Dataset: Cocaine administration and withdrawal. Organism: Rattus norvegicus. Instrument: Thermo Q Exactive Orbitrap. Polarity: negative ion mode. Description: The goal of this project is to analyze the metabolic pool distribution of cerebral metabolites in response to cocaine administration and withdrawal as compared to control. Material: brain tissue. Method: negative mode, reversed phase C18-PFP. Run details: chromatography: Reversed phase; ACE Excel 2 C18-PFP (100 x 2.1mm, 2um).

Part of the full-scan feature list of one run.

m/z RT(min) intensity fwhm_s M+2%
725.2 2.01 9.5e3 3 -
319.1 2.01 7.9e3 2 -
592.2 2.01 6.3e3 3 -
590.2 2.02 1.7e4 2 -
178.1 2.02 8.4e3 3 -
962.1 2.02 6.3e3 2 -
637.2 2.02 6.3e3 3 -
215.2 2.02 6.0e3 2 -
416.1 2.03 1.5e4 2 -
311.1 2.03 5.8e3 3 -
331.2 2.04 2.4e4 2 10
179.0 2.04 7.3e3 2 -
406.2 2.04 5.6e3 2 -
692.1 2.05 2.4e4 2 -
754.1 2.05 2.1e4 2 -
411.2 2.05 1.6e4 2 -
337.1 2.05 1.6e4 2 -
930.1 2.05 1.2e4 2 -
493.9 2.05 1.2e4 1 -
540.2 2.05 2.0e4 2 -
616.2 2.05 8.9e3 3 -
565.2 2.05 5.7e3 2 -
182.1 2.06 1.8e4 2 -
138.1 2.06 6.8e3 3 -
545.5 2.06 6.6e3 3 -
573.8 2.06 6.3e3 3 -
680.3 2.07 4.0e4 2 16
502.1 2.07 2.5e4 2 -
315.1 2.07 1.6e4 2 -
261.1 2.07 1.4e4 2 -
549.1 2.07 8.6e3 2 -
486.3 2.07 7.0e3 2 -
129.1 2.07 6.7e3 21 -
702.3 2.07 5.8e3 7 -
395.2 2.08 2.2e4 2 -
455.3 2.08 8.7e3 2 -
309.2 2.08 8.0e3 2 -
221.1 2.08 7.9e3 2 -
632.3 2.08 6.8e3 2 -
310.1 2.08 6.1e3 2 -
434.1 2.08 5.8e3 3 -
220.1 2.08 5.5e3 2 -
488.2 2.09 7.0e3 3 -
584.0 2.09 6.4e3 2 -
864.0 2.09 1.1e4 3 -
514.3 2.09 1.0e4 2 -
164.1 2.09 6.7e3 2 -
664.1 2.09 6.5e3 2 -
677.2 2.09 6.4e3 2 -
260.2 2.10 1.8e4 2 -
653.0 2.10 1.5e4 2 -
399.1 2.10 1.4e4 2 -
181.1 2.10 9.9e3 2 -
537.2 2.10 9.7e3 2 -
539.1 2.10 8.8e3 1 -
675.2 2.10 6.5e3 3 -
348.1 2.10 5.9e3 3 -
212.0 2.11 2.2e4 2 -
288.2 2.12 1.4e4 2 -
845.1 2.12 1.3e4 1 -
569.1 2.12 1.1e4 3 -
617.2 2.12 1.1e4 3 -
546.1 2.12 8.8e3 4 -
707.2 2.12 8.7e3 2 -
705.1 2.12 7.8e3 2 -
540.2 2.12 7.5e3 2 -
645.0 2.12 3.3e4 2 -
737.3 2.12 1.3e4 3 -
387.1 2.12 9.6e3 3 -
378.2 2.12 9.4e3 2 -
616.1 2.12 6.5e3 2 -
906.2 2.12 6.3e3 6 -
766.2 2.12 6.0e3 4 -
615.1 2.12 5.9e3 4 -
943.9 2.13 3.6e4 2 -
743.8 2.13 2.8e4 3 -
153.1 2.13 2.3e4 2 -
671.8 2.13 1.8e4 3 -
598.2 2.13 9.6e3 2 -
943.2 2.13 9.2e3 2 -
699.1 2.13 8.2e3 2 -
342.3 2.13 7.2e3 4 -
662.8 2.13 6.6e3 2 -
682.3 2.13 6.3e3 3 -
727.0 2.14 4.1e4 4 20
795.9 2.14 3.0e4 2 -
392.1 2.14 2.5e4 2 27
454.2 2.14 1.5e4 2 -
315.2 2.14 1.5e4 2 -
753.1 2.14 1.4e4 3 -
798.1 2.14 1.3e4 3 -
898.2 2.14 9.1e3 2 -
353.3 2.14 8.4e3 4 -
751.1 2.14 7.7e3 3 -
810.5 2.14 7.2e3 2 -
802.2 2.14 6.9e3 3 -
820.0 2.14 6.2e3 2 -
524.0 2.14 2.5e4 2 -
254.0 2.14 2.4e4 2 -
650.4 2.14 2.3e4 2 -
859.4 2.14 1.8e4 1 -
587.2 2.14 1.3e4 3 -
455.2 2.14 1.3e4 2 -
791.9 2.14 1.1e4 2 -
588.2 2.14 9.7e3 3 -
520.3 2.14 9.6e3 6 -
772.7 2.14 8.2e3 2 -
959.8 2.14 8.2e3 5 -
641.2 2.14 7.5e3 4 -
953.0 2.14 7.3e3 2 -
270.3 2.14 6.9e3 4 -
793.2 2.14 6.9e3 2 -
970.5 2.14 6.4e3 5 -
692.2 2.14 6.0e3 2 -
718.1 2.14 5.8e3 3 -
439.3 2.15 3.1e4 2 -
415.3 2.15 2.9e4 3 -
603.9 2.15 2.4e4 2 -
275.2 2.15 1.5e4 2 -
596.2 2.15 1.5e4 2 -
474.2 2.15 1.4e4 3 -
858.4 2.15 1.2e4 3 -
666.4 2.15 1.2e4 2 -
626.0 2.15 1.0e4 1 -
603.2 2.15 1.0e4 2 -
854.1 2.15 9.6e3 3 -
658.1 2.15 8.8e3 2 -
981.6 2.15 7.8e3 2 -
806.6 2.15 7.4e3 3 -
767.2 2.15 7.3e3 2 -
746.2 2.15 7.1e3 2 -
957.2 2.15 6.8e3 5 -
589.2 2.15 6.3e3 3 -
602.2 2.15 6.1e3 3 -
693.2 2.15 6.1e3 5 -
386.2 2.15 5.9e3 4 -
760.9 2.15 5.9e3 5 -
306.1 2.15 5.9e3 4 -
398.2 2.15 5.6e3 3 -
961.5 2.15 5.5e3 5 -
701.1 2.15 5.5e3 5 -
643.3 2.16 3.4e4 2 -
608.2 2.16 2.5e4 2 -
686.3 2.16 1.8e4 2 -
473.2 2.16 1.8e4 3 -
438.2 2.16 1.6e4 2 -
642.1 2.16 1.5e4 3 -
253.0 2.16 1.4e4 2 -
732.2 2.16 1.4e4 2 -
548.2 2.16 1.2e4 2 -
314.2 2.16 1.2e4 3 -
733.2 2.16 1.1e4 2 -
335.2 2.16 1.0e4 2 -
647.3 2.16 9.5e3 2 -
680.3 2.16 9.3e3 5 -
659.2 2.16 9.2e3 2 -
450.3 2.16 8.8e3 2 -
730.3 2.16 8.0e3 5 -
696.0 2.16 7.1e3 2 -
618.1 2.16 6.5e3 5 -
620.2 2.16 6.5e3 3 -
167.1 2.16 6.1e3 4 -
496.3 2.16 6.0e3 2 -
582.3 2.16 5.9e3 2 -
549.2 2.16 3.9e4 2 -
638.3 2.16 3.3e4 2 -
550.2 2.16 2.5e4 2 -
434.2 2.16 2.4e4 2 20
844.1 2.16 2.4e4 2 26
731.3 2.16 2.3e4 2 -
705.9 2.16 2.2e4 2 -
640.3 2.16 1.5e4 3 -
637.2 2.16 1.3e4 2 -
864.3 2.16 1.3e4 2 -
583.1 2.16 1.0e4 2 -
660.1 2.16 1.0e4 2 -
383.3 2.16 1.0e4 2 -
616.0 2.16 9.2e3 3 -
849.4 2.16 8.5e3 3 -
303.4 2.16 7.6e3 2 -
973.5 2.16 7.3e3 4 -
802.9 2.16 6.7e3 3 -
615.1 2.16 6.6e3 2 -
403.2 2.16 6.6e3 2 -
881.3 2.16 6.3e3 5 -
482.4 2.16 6.2e3 3 -
485.3 2.16 6.2e3 4 -
887.4 2.16 6.2e3 2 -
938.5 2.16 5.9e3 2 -
882.2 2.16 5.8e3 2 -
214.1 2.16 5.5e3 6 -
500.3 2.17 3.9e4 2 -
610.5 2.17 3.6e4 3 -
340.1 2.17 3.4e4 2 -
827.5 2.17 3.2e4 2 -
178.1 2.17 2.6e4 2 -
371.2 2.17 1.6e4 2 -
884.2 2.17 1.5e4 2 -
248.9 2.17 1.5e4 2 -
655.2 2.17 1.3e4 2 -
384.2 2.17 8.2e3 3 -
528.0 2.17 6.3e3 4 -
239.1 2.17 6.3e3 3 -
446.2 2.17 6.0e3 2 -
463.3 2.17 5.8e3 5 -
667.3 2.17 5.6e3 5 -
281.3 2.17 5.6e3 4 -
839.2 2.18 4.1e4 2 12
350.2 2.18 4.0e4 2 -
859.2 2.18 2.7e4 2 25
301.0 2.18 2.0e4 2 -
551.2 2.18 1.9e4 2 -
339.3 2.18 1.5e4 2 -
562.2 2.18 1.5e4 3 -
630.2 2.18 1.2e4 2 -
445.2 2.18 1.1e4 2 -
349.3 2.18 1.1e4 2 -
654.3 2.18 9.6e3 4 -
875.3 2.18 8.9e3 2 -
631.9 2.18 8.3e3 3 -
481.2 2.18 7.9e3 3 -
651.3 2.18 7.5e3 3 -
400.2 2.18 7.2e3 2 -
699.4 2.18 6.9e3 2 -
374.2 2.18 6.3e3 3 -
162.1 2.18 6.3e3 2 -
771.2 2.18 6.2e3 2 -
675.2 2.18 6.2e3 2 -
535.2 2.18 6.1e3 3 -
899.0 2.18 6.0e3 3 -
503.3 2.18 6.0e3 4 -
376.2 2.18 6.0e3 2 -
989.3 2.18 5.7e3 3 -
744.3 2.18 5.6e3 3 -
443.3 2.18 5.6e3 3 -
505.2 2.18 1.8e4 2 26
725.1 2.18 1.2e4 2 -
444.5 2.18 8.8e3 3 -
330.2 2.18 8.8e3 3 -
671.2 2.18 8.4e3 5 -
653.2 2.18 8.2e3 3 -
779.2 2.18 8.1e3 2 -
324.1 2.18 8.1e3 4 -
815.1 2.18 7.5e3 2 -
179.2 2.18 7.3e3 3 -
504.6 2.18 6.8e3 4 -
924.2 2.18 6.5e3 3 -
765.4 2.18 6.4e3 3 -
821.1 2.18 6.1e3 3 -
388.3 2.18 5.8e3 3 -
260.1 2.19 2.2e4 2 -
926.3 2.19 1.3e4 2 -
265.1 2.20 1.8e4 2 -
420.2 2.20 9.8e3 3 -
654.0 2.21 2.1e4 2 -
297.1 2.21 1.5e4 2 -
299.2 2.21 8.6e3 6 -
735.3 2.22 1.5e4 2 -
378.2 2.22 1.2e4 2 -
584.2 2.22 9.8e3 4 -
737.2 2.22 9.0e3 2 -
227.1 2.22 9.0e3 2 -
396.2 2.22 7.4e3 3 -
939.0 2.22 6.7e3 1 -
416.2 2.23 2.1e4 2 -
719.2 2.23 1.5e4 3 -
417.2 2.23 9.7e3 2 -
368.2 2.23 8.0e3 3 -
454.1 2.23 6.8e3 2 -
414.2 2.24 4.1e4 2 -
461.2 2.24 1.6e4 2 -
770.7 2.24 1.0e4 3 -
458.1 2.24 8.4e3 3 -
731.1 2.24 5.6e3 2 -
358.1 2.25 2.6e4 2 -
460.3 2.25 1.2e4 2 -
606.0 2.25 1.0e4 2 -
380.2 2.25 7.3e3 2 -
772.3 2.25 6.9e3 5 -
374.1 2.25 6.9e3 3 -
608.1 2.25 2.4e4 2 -
367.1 2.25 1.8e4 2 -
607.3 2.25 1.1e4 3 -
622.5 2.25 7.6e3 3 -
550.2 2.25 7.5e3 3 -
727.3 2.25 5.8e3 3 -
411.2 2.26 1.3e4 3 -
500.1 2.26 1.3e4 2 -
455.2 2.26 1.3e4 2 -
271.1 2.26 8.1e3 2 -
282.2 2.27 2.3e4 2 -
885.7 2.27 5.5e3 6 -
423.2 2.28 2.6e4 2 -
701.5 2.28 9.8e3 2 -
354.2 2.28 9.1e3 2 -
900.4 2.28 7.2e3 6 -
784.2 2.29 2.6e4 2 17
450.3 2.29 1.6e4 4 16
516.2 2.29 1.2e4 2 -
398.2 2.29 9.7e3 4 -
332.1 2.29 7.1e3 2 -
806.1 2.29 6.7e3 4 -
311.1 2.29 6.6e3 2 -
553.0 2.29 5.5e3 4 -
397.3 2.29 1.7e4 2 -
384.2 2.29 1.5e4 2 -
192.0 2.29 8.7e3 4 -
165.1 2.29 8.5e3 3 -
188.2 2.29 7.6e3 3 -
269.2 2.29 6.1e3 3 -
234.2 2.29 5.6e3 3 -
863.2 2.30 6.1e3 3 -
842.4 2.30 5.7e3 2 -
830.8 2.31 1.1e4 3 -
417.3 2.31 8.1e3 2 -
506.3 2.31 6.1e3 3 -
511.1 2.31 5.9e3 3 -
658.0 2.32 1.2e4 2 -
299.0 2.32 1.1e4 2 -
287.2 2.32 7.1e3 3 -
253.2 2.32 6.0e3 9 -
538.2 2.32 5.8e3 2 -
258.1 2.33 3.5e4 2 -
233.1 2.33 1.7e4 2 -
608.3 2.33 1.1e4 2 -
617.1 2.33 8.8e3 2 -
265.1 2.33 7.3e3 2 -
149.0 2.34 7.0e3 5 -
418.2 2.34 5.9e3 2 -
477.3 2.35 3.0e4 2 -
122.0 2.36 3.6e4 2 -
373.1 2.36 3.3e4 2 -
395.2 2.36 7.1e3 3 -
489.2 2.36 5.5e3 6 -
248.0 2.36 1.7e4 2 -
330.2 2.36 7.9e3 2 -
971.4 2.36 7.4e3 2 -
963.3 2.36 6.1e3 4 -
666.1 2.36 6.0e3 3 -
204.1 2.36 5.7e3 2 -
667.6 2.37 1.1e4 3 -
272.1 2.37 8.2e3 2 -
310.1 2.37 6.9e3 2 -
326.1 2.38 1.5e4 3 -
325.2 2.38 7.6e3 2 -
444.2 2.39 9.8e3 2 -
267.2 2.39 8.2e3 2 -
383.2 2.39 8.1e3 2 -
394.1 2.39 7.0e3 2 -
178.1 2.39 5.9e3 3 -
222.0 2.39 5.6e3 2 -
269.1 2.40 3.9e4 2 13
458.1 2.40 1.1e4 2 -
445.2 2.40 9.8e3 2 -
648.2 2.40 8.1e3 4 -
624.1 2.40 7.1e3 2 -
813.2 2.40 6.5e3 3 -
376.2 2.40 5.7e3 2 -
852.2 2.40 2.1e4 3 17
368.1 2.40 1.2e4 2 -
370.2 2.41 1.4e4 2 -
284.2 2.41 6.1e3 2 -
729.2 2.41 5.8e3 7 -
668.9 2.41 5.6e3 4 -
322.1 2.42 3.4e4 2 -
260.1 2.42 3.1e4 2 -
851.2 2.42 9.9e3 3 -
373.2 2.43 1.4e4 3 -
288.1 2.43 8.7e3 2 -
327.1 2.43 8.1e3 2 -
231.1 2.44 3.6e4 2 -
224.0 2.44 2.6e4 2 -
192.1 2.44 9.1e3 2 -
249.1 2.44 7.4e3 3 -
504.2 2.44 6.1e3 3 -
580.1 2.44 5.6e3 2 -
261.2 2.44 8.3e3 3 -
506.2 2.44 6.9e3 3 -
387.2 2.44 6.4e3 3 -
275.1 2.45 2.5e4 2 -
227.1 2.46 1.5e4 2 -
691.2 2.46 1.1e4 6 -
457.1 2.46 6.9e3 2 -
468.2 2.46 6.2e3 3 -
418.2 2.46 5.5e3 2 -
576.3 2.47 1.3e4 2 -
273.1 2.47 1.3e4 2 -
446.1 2.47 1.8e4 3 15
417.3 2.47 9.1e3 3 -
302.1 2.48 7.9e3 2 -
297.1 2.48 6.4e3 2 -
625.5 2.49 8.4e3 2 -
931.6 2.49 7.0e3 4 -
363.1 2.50 2.9e4 2 6
690.2 2.50 2.6e4 3 -
402.1 2.50 1.3e4 3 -
352.2 2.50 7.9e3 2 -
329.2 2.50 5.7e3 2 -
848.6 2.50 5.6e3 2 -
351.1 2.51 2.0e4 2 -
